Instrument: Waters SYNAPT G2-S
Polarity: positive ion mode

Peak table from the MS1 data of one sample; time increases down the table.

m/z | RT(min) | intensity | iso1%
630.273 | 9.03 | 4.6e2 | -
506.215 | 9.03 | 4.4e2 | -
625.321 | 9.04 | 8.9e2 | -
435.174 | 9.04 | 8.1e2 | -
462.184 | 9.04 | 4.6e2 | -
834.246 | 9.04 | 4.4e2 | -
152.069 | 9.04 | 8.0e2 | -
324.142 | 9.04 | 7.5e2 | -
356.112 | 9.04 | 5.2e2 | -
701.308 | 9.04 | 4.9e2 | -
486.182 | 9.04 | 4.6e2 | -
307.125 | 9.04 | 8.8e2 | -
405.160 | 9.04 | 6.5e2 | -
275.091 | 9.04 | 6.1e2 | -
550.241 | 9.04 | 5.6e2 | -
319.128 | 9.05 | 8.4e2 | -
170.975 | 9.05 | 4.4e2 | -
303.086 | 9.05 | 4.4e2 | -
386.119 | 9.05 | 5.2e2 | -
510.248 | 9.05 | 4.8e2 | -
246.076 | 9.05 | 4.6e2 | -
417.165 | 9.06 | 7.0e2 | -
279.131 | 9.06 | 5.1e2 | -
159.045 | 9.06 | 4.6e2 | -
324.147 | 9.07 | 8.3e2 | -
241.268 | 9.07 | 6.3e2 | -
435.171 | 9.07 | 5.9e2 | 38
528.260 | 9.07 | 4.7e2 | -
340.219 | 9.07 | 4.6e2 | -
307.126 | 9.07 | 8.8e2 | -
550.247 | 9.07 | 5.0e2 | -
368.177 | 9.07 | 4.4e2 | -
341.239 | 9.07 | 8.0e2 | -
909.246 | 9.08 | 9.1e2 | -
762.210 | 9.08 | 4.9e2 | -
466.218 | 9.08 | 4.4e2 | -
272.092 | 9.09 | 6.0e2 | -
603.271 | 9.09 | 6.1e2 | -
251.036 | 9.09 | 4.7e2 | -
630.268 | 9.09 | 4.6e2 | 61
752.221 | 9.13 | 5.8e2 | -
112.087 | 9.15 | 4.6e2 | -
275.090 | 9.15 | 4.5e2 | -
430.156 | 9.15 | 7.5e2 | -
480.217 | 9.15 | 5.3e2 | -
598.312 | 9.15 | 4.5e2 | -
280.114 | 9.16 | 6.9e2 | -
285.331 | 9.17 | 5.8e2 | -
166.085 | 9.17 | 5.0e2 | -
761.203 | 9.17 | 7.1e2 | -
352.211 | 9.17 | 4.9e2 | -
984.262 | 9.18 | 4.8e2 | -
181.084 | 9.18 | 4.5e2 | -
416.150 | 9.18 | 5.5e2 | -
1057.271 | 9.20 | 5.9e2 | -
338.158 | 9.20 | 5.0e2 | -
983.271 | 9.20 | 5.8e2 | -
752.227 | 9.22 | 8.2e2 | -
387.171 | 9.23 | 5.5e2 | -
275.102 | 9.23 | 5.4e2 | -
533.283 | 9.23 | 5.3e2 | -
1057.284 | 9.23 | 5.0e2 | -
534.267 | 9.23 | 4.9e2 | -
275.093 | 9.23 | 4.5e2 | -
604.320 | 9.25 | 8.0e2 | -
522.169 | 9.25 | 6.9e2 | -
464.296 | 9.25 | 6.7e2 | -
654.288 | 9.25 | 6.3e2 | -
345.149 | 9.25 | 4.4e2 | -
514.369 | 9.26 | 7.5e2 | -
1048.345 | 9.26 | 6.6e2 | -
297.178 | 9.26 | 6.5e2 | -
519.694 | 9.26 | 5.9e2 | -
463.231 | 9.26 | 5.8e2 | -
1034.362 | 9.26 | 4.4e2 | -
438.180 | 9.26 | 7.9e2 | -
458.207 | 9.26 | 7.0e2 | -
136.061 | 9.26 | 5.1e2 | -
627.290 | 9.26 | 4.7e2 | -
536.159 | 9.26 | 4.6e2 | -
342.145 | 9.26 | 4.5e2 | -
462.247 | 9.26 | 4.3e2 | -
324.149 | 9.29 | 6.8e2 | -
557.256 | 9.29 | 4.6e2 | -
411.298 | 9.29 | 5.1e2 | -
486.215 | 9.29 | 5.1e2 | -
439.163 | 9.29 | 4.9e2 | -
532.661 | 9.29 | 4.8e2 | -
1130.299 | 9.29 | 4.6e2 | -
529.244 | 9.29 | 4.3e2 | -
415.190 | 9.30 | 8.3e2 | -
276.149 | 9.30 | 6.9e2 | -
317.119 | 9.30 | 4.9e2 | -
391.210 | 9.31 | 4.7e2 | -
215.089 | 9.31 | 4.4e2 | -
346.129 | 9.31 | 8.9e2 | -
909.257 | 9.31 | 6.4e2 | -
258.275 | 9.31 | 6.1e2 | -
526.342 | 9.31 | 5.4e2 | -
316.137 | 9.31 | 5.2e2 | -
272.110 | 9.31 | 5.1e2 | -
145.096 | 9.35 | 5.5e2 | -
478.311 | 9.36 | 4.8e2 | -
560.289 | 9.37 | 5.9e2 | -
432.172 | 9.37 | 5.4e2 | -
275.104 | 9.37 | 5.1e2 | -
687.192 | 9.37 | 5.1e2 | -
983.259 | 9.37 | 6.7e2 | -
111.090 | 9.40 | 8.1e2 | -
540.358 | 9.40 | 7.2e2 | 33
511.680 | 9.40 | 4.4e2 | -
430.155 | 9.42 | 7.5e2 | -
326.374 | 9.42 | 9.1e2 | -
446.131 | 9.42 | 5.8e2 | -
307.125 | 9.42 | 7.0e2 | -
516.235 | 9.43 | 5.6e2 | -
364.137 | 9.43 | 5.9e2 | -
183.083 | 9.43 | 5.4e2 | -
493.224 | 9.44 | 8.3e2 | -
409.177 | 9.44 | 6.4e2 | -
762.205 | 9.44 | 5.5e2 | -
206.992 | 9.44 | 5.3e2 | -
501.192 | 9.44 | 4.5e2 | -
375.096 | 9.45 | 4.5e2 | -
161.091 | 9.45 | 5.3e2 | -
285.331 | 9.45 | 5.0e2 | -
439.215 | 9.46 | 4.5e2 | -
224.089 | 9.46 | 4.4e2 | -
598.311 | 9.46 | 4.4e2 | -
485.200 | 9.47 | 4.5e2 | -
110.070 | 9.48 | 7.4e2 | -
268.295 | 9.48 | 5.9e2 | -
550.238 | 9.48 | 6.1e2 | 33
480.212 | 9.48 | 5.1e2 | -
242.281 | 9.48 | 7.7e2 | -
416.147 | 9.48 | 5.5e2 | -
304.081 | 9.48 | 4.5e2 | -
324.143 | 9.49 | 7.5e2 | -
102.054 | 9.49 | 5.3e2 | -
462.186 | 9.49 | 4.7e2 | -
533.237 | 9.49 | 4.7e2 | -
909.245 | 9.50 | 9.1e2 | 51
338.158 | 9.50 | 6.4e2 | -
400.140 | 9.50 | 4.5e2 | -
452.201 | 9.50 | 5.1e2 | -
156.075 | 9.51 | 6.3e2 | -
510.248 | 9.51 | 5.4e2 | -
328.118 | 9.52 | 4.9e2 | -
430.151 | 9.53 | 6.0e2 | -
493.320 | 9.53 | 4.9e2 | -
556.248 | 9.54 | 4.6e2 | -
400.135 | 9.55 | 6.8e2 | -
180.100 | 9.55 | 5.5e2 | -
349.327 | 9.55 | 5.3e2 | -
347.133 | 9.55 | 4.4e2 | -
835.220 | 9.55 | 7.4e2 | -
1056.281 | 9.55 | 6.7e2 | -
416.151 | 9.55 | 5.5e2 | -
374.141 | 9.55 | 5.2e2 | -
581.286 | 9.55 | 5.2e2 | -
283.162 | 9.56 | 6.1e2 | -
111.090 | 9.59 | 8.2e2 | -
564.262 | 9.59 | 5.3e2 | -
554.287 | 9.60 | 7.3e2 | -
501.191 | 9.60 | 6.5e2 | -
258.276 | 9.60 | 6.3e2 | -
611.177 | 9.60 | 5.1e2 | -
630.272 | 9.60 | 6.1e2 | -
508.332 | 9.60 | 5.9e2 | -
453.186 | 9.60 | 4.8e2 | -
202.178 | 9.60 | 4.7e2 | -
439.213 | 9.62 | 6.6e2 | -
268.259 | 9.62 | 4.8e2 | -
199.107 | 9.63 | 7.0e2 | -
338.158 | 9.63 | 5.4e2 | -
328.116 | 9.63 | 4.4e2 | -
835.228 | 9.63 | 8.9e2 | -
391.149 | 9.63 | 8.5e2 | -
981.255 | 9.63 | 7.4e2 | -
324.151 | 9.63 | 7.3e2 | -
240.229 | 9.63 | 7.1e2 | -
1054.282 | 9.63 | 6.3e2 | -
347.128 | 9.63 | 5.0e2 | -
173.126 | 9.64 | 8.1e2 | -
556.254 | 9.64 | 5.4e2 | -
599.292 | 9.64 | 5.1e2 | -
395.192 | 9.65 | 8.5e2 | -
752.226 | 9.66 | 6.2e2 | -
909.249 | 9.66 | 6.2e2 | -
461.204 | 9.66 | 8.3e2 | -
374.336 | 9.66 | 5.3e2 | -
155.089 | 9.66 | 4.9e2 | -
510.247 | 9.66 | 5.9e2 | -
412.212 | 9.66 | 5.4e2 | -
471.175 | 9.66 | 4.8e2 | -
761.218 | 9.67 | 5.7e2 | -
462.197 | 9.67 | 5.0e2 | -
556.234 | 9.67 | 5.0e2 | -
626.326 | 9.67 | 4.9e2 | -
1056.287 | 9.67 | 4.7e2 | -
486.185 | 9.68 | 6.6e2 | -
270.142 | 9.68 | 5.1e2 | -
324.142 | 9.68 | 7.6e2 | -
1057.281 | 9.68 | 5.7e2 | -
275.095 | 9.68 | 5.6e2 | -
278.098 | 9.68 | 5.0e2 | -
980.252 | 9.68 | 4.8e2 | -
480.216 | 9.69 | 4.5e2 | -
696.355 | 9.69 | 4.7e2 | -
610.171 | 9.70 | 6.2e2 | -
485.198 | 9.70 | 5.2e2 | -
528.259 | 9.71 | 7.1e2 | -
422.185 | 9.71 | 4.8e2 | -
242.922 | 9.72 | 4.4e2 | -
1054.291 | 9.72 | 7.7e2 | 88
599.291 | 9.72 | 5.0e2 | -
371.249 | 9.72 | 6.1e2 | -
434.193 | 9.72 | 5.2e2 | -
485.213 | 9.72 | 5.1e2 | -
261.076 | 9.72 | 4.7e2 | -
511.231 | 9.72 | 4.5e2 | -
572.225 | 9.73 | 5.2e2 | -
303.085 | 9.73 | 4.8e2 | -
533.239 | 9.73 | 4.8e2 | -
446.127 | 9.74 | 6.3e2 | -
272.092 | 9.74 | 5.4e2 | -
647.304 | 9.74 | 6.9e2 | -
375.095 | 9.74 | 6.2e2 | -
603.276 | 9.74 | 6.0e2 | -
687.192 | 9.74 | 5.7e2 | -
982.267 | 9.75 | 7.4e2 | 89
230.245 | 9.75 | 5.8e2 | -
489.202 | 9.75 | 4.9e2 | -
501.197 | 9.75 | 4.3e2 | -
364.137 | 9.76 | 7.8e2 | -
173.128 | 9.76 | 4.6e2 | -
324.153 | 9.76 | 6.2e2 | -
254.118 | 9.76 | 4.4e2 | -
275.091 | 9.77 | 6.3e2 | -
462.183 | 9.77 | 5.8e2 | -
304.081 | 9.77 | 5.8e2 | -
1056.275 | 9.77 | 4.8e2 | -
363.155 | 9.77 | 4.6e2 | -
258.107 | 9.77 | 8.4e2 | -
761.217 | 9.77 | 7.3e2 | -
328.120 | 9.78 | 4.7e2 | -
446.132 | 9.78 | 8.2e2 | -
557.220 | 9.78 | 5.5e2 | -
512.361 | 9.78 | 5.3e2 | -
249.038 | 9.78 | 5.0e2 | -
433.176 | 9.78 | 4.4e2 | -
444.173 | 9.79 | 8.3e2 | -
280.114 | 9.80 | 7.1e2 | -
564.262 | 9.80 | 5.0e2 | -
241.126 | 9.80 | 5.7e2 | -
983.253 | 9.83 | 4.6e2 | -
835.235 | 9.84 | 6.9e2 | -
444.178 | 9.84 | 4.9e2 | -
409.171 | 9.85 | 5.3e2 | -
1020.358 | 9.85 | 5.3e2 | 70
111.090 | 9.85 | 4.9e2 | -
466.225 | 9.86 | 7.9e2 | -
324.142 | 9.86 | 7.4e2 | -
258.276 | 9.86 | 6.7e2 | -
1056.277 | 9.86 | 6.3e2 | -
1054.279 | 9.86 | 5.9e2 | -
269.146 | 9.86 | 5.2e2 | -
335.339 | 9.86 | 4.3e2 | -
836.220 | 9.87 | 5.7e2 | -
303.084 | 9.87 | 5.2e2 | -
560.224 | 9.87 | 4.4e2 | -
275.092 | 9.88 | 5.8e2 | -
422.190 | 9.89 | 8.5e2 | -
696.355 | 9.89 | 6.3e2 | -
338.141 | 9.89 | 4.6e2 | -
1056.292 | 9.89 | 4.3e2 | -
577.247 | 9.89 | 7.8e2 | -
159.075 | 9.89 | 7.2e2 | -
338.159 | 9.89 | 5.0e2 | -
506.210 | 9.89 | 7.9e2 | -
433.158 | 9.89 | 6.4e2 | -
461.205 | 9.89 | 5.8e2 | -
381.074 | 9.89 | 4.8e2 | -
180.101 | 9.90 | 7.4e2 | -
836.230 | 9.90 | 5.9e2 | -
760.223 | 9.91 | 5.2e2 | -
275.089 | 9.91 | 6.1e2 | -
422.184 | 9.91 | 5.8e2 | -
405.162 | 9.91 | 5.8e2 | -
414.182 | 9.92 | 5.7e2 | -
560.238 | 9.92 | 4.5e2 | -
359.119 | 9.92 | 9.0e2 | -
752.226 | 9.93 | 7.0e2 | -
529.360 | 9.93 | 8.3e2 | -
466.222 | 9.93 | 7.3e2 | -
762.205 | 9.93 | 5.6e2 | -
608.296 | 9.93 | 4.4e2 | -
412.211 | 9.93 | 4.4e2 | -
435.174 | 9.93 | 8.7e2 | -
485.199 | 9.93 | 5.1e2 | -
625.328 | 9.94 | 6.7e2 | -
581.284 | 9.94 | 5.3e2 | -
647.300 | 9.94 | 5.2e2 | -
493.228 | 9.94 | 5.2e2 | -
511.230 | 9.94 | 5.2e2 | -
560.223 | 9.94 | 4.4e2 | -
909.245 | 9.94 | 7.7e2 | -
751.211 | 9.94 | 6.0e2 | -
612.179 | 9.94 | 4.5e2 | -
275.103 | 9.94 | 4.5e2 | -
626.324 | 9.94 | 4.3e2 | -
361.136 | 9.94 | 4.7e2 | -
510.250 | 9.95 | 7.6e2 | -
557.225 | 9.95 | 5.4e2 | -
449.194 | 9.95 | 4.9e2 | -
444.173 | 9.97 | 7.7e2 | -
466.225 | 9.98 | 8.3e2 | -
391.151 | 9.98 | 7.0e2 | -
362.367 | 9.98 | 6.4e2 | -
599.226 | 9.98 | 4.5e2 | -
556.235 | 9.98 | 5.2e2 | -
647.308 | 9.98 | 4.6e2 | -
161.092 | 9.98 | 4.3e2 | -
409.174 | 9.99 | 7.5e2 | 27
599.295 | 9.99 | 7.2e2 | 34
554.287 | 9.99 | 6.5e2 | -
485.201 | 9.99 | 5.0e2 | -
258.277 | 9.99 | 4.9e2 | -
507.211 | 9.99 | 4.3e2 | -
572.227 | 9.99 | 6.7e2 | -
181.084 | 9.99 | 5.1e2 | -
835.232 | 10.00 | 7.2e2 | -
462.197 | 10.01 | 4.9e2 | -
752.220 | 10.02 | 4.7e2 | -
517.166 | 10.02 | 5.4e2 | -
352.210 | 10.02 | 5.2e2 | -
559.238 | 10.03 | 8.4e2 | -
240.229 | 10.03 | 9.1e2 | -
255.130 | 10.03 | 4.8e2 | -
412.213 | 10.03 | 4.6e2 | -
409.182 | 10.06 | 6.9e2 | -
621.281 | 10.06 | 4.8e2 | -
166.084 | 10.06 | 4.8e2 | -
980.257 | 10.08 | 8.7e2 | 89
483.251 | 10.08 | 4.7e2 | -
462.184 | 10.09 | 6.2e2 | -
347.128 | 10.09 | 4.7e2 | -
483.246 | 10.09 | 6.6e2 | -
611.174 | 10.09 | 5.9e2 | -
521.206 | 10.09 | 5.1e2 | -
303.104 | 10.09 | 4.9e2 | -
416.150 | 10.10 | 7.7e2 | -
297.140 | 10.10 | 5.3e2 | -
363.158 | 10.10 | 4.4e2 | -
275.091 | 10.10 | 7.3e2 | -
412.213 | 10.10 | 5.9e2 | -
536.157 | 10.10 | 4.8e2 | -
324.150 | 10.11 | 7.1e2 | -
295.125 | 10.11 | 6.1e2 | -
365.103 | 10.11 | 6.0e2 | -
296.289 | 10.11 | 5.1e2 | -
285.330 | 10.11 | 5.0e2 | -
361.137 | 10.11 | 4.4e2 | -
409.179 | 10.12 | 6.6e2 | -
471.174 | 10.12 | 5.9e2 | -
270.142 | 10.12 | 5.9e2 | -
761.220 | 10.12 | 5.0e2 | -
485.204 | 10.12 | 4.8e2 | -
556.246 | 10.12 | 4.6e2 | -
391.148 | 10.12 | 7.9e2 | -
375.093 | 10.12 | 7.6e2 | -
674.313 | 10.12 | 4.8e2 | -
319.124 | 10.13 | 8.1e2 | -
480.211 | 10.14 | 6.4e2 | -
611.171 | 10.14 | 5.3e2 | -
230.245 | 10.14 | 4.7e2 | -
528.260 | 10.14 | 4.6e2 | -
483.249 | 10.15 | 4.8e2 | -
304.081 | 10.15 | 4.4e2 | -
450.169 | 10.15 | 4.3e2 | -
515.344 | 10.15 | 4.8e2 | -
696.360 | 10.16 | 8.0e2 | -
351.150 | 10.16 | 7.4e2 | -
909.249 | 10.16 | 6.6e2 | -
557.224 | 10.16 | 5.7e2 | -
574.244 | 10.16 | 5.4e2 | -
511.232 | 10.16 | 4.5e2 | -
233.044 | 10.16 | 4.5e2 | -
294.141 | 10.16 | 4.4e2 | -
374.140 | 10.16 | 6.1e2 | -
260.090 | 10.16 | 4.9e2 | -
835.227 | 10.17 | 7.8e2 | -
280.092 | 10.17 | 6.3e2 | -
485.196 | 10.17 | 5.3e2 | -
631.271 | 10.17 | 4.4e2 | -
685.184 | 10.18 | 8.0e2 | -
697.362 | 10.18 | 4.5e2 | -
277.115 | 10.18 | 4.4e2 | -
349.325 | 10.18 | 5.0e2 | -
621.279 | 10.18 | 4.8e2 | -
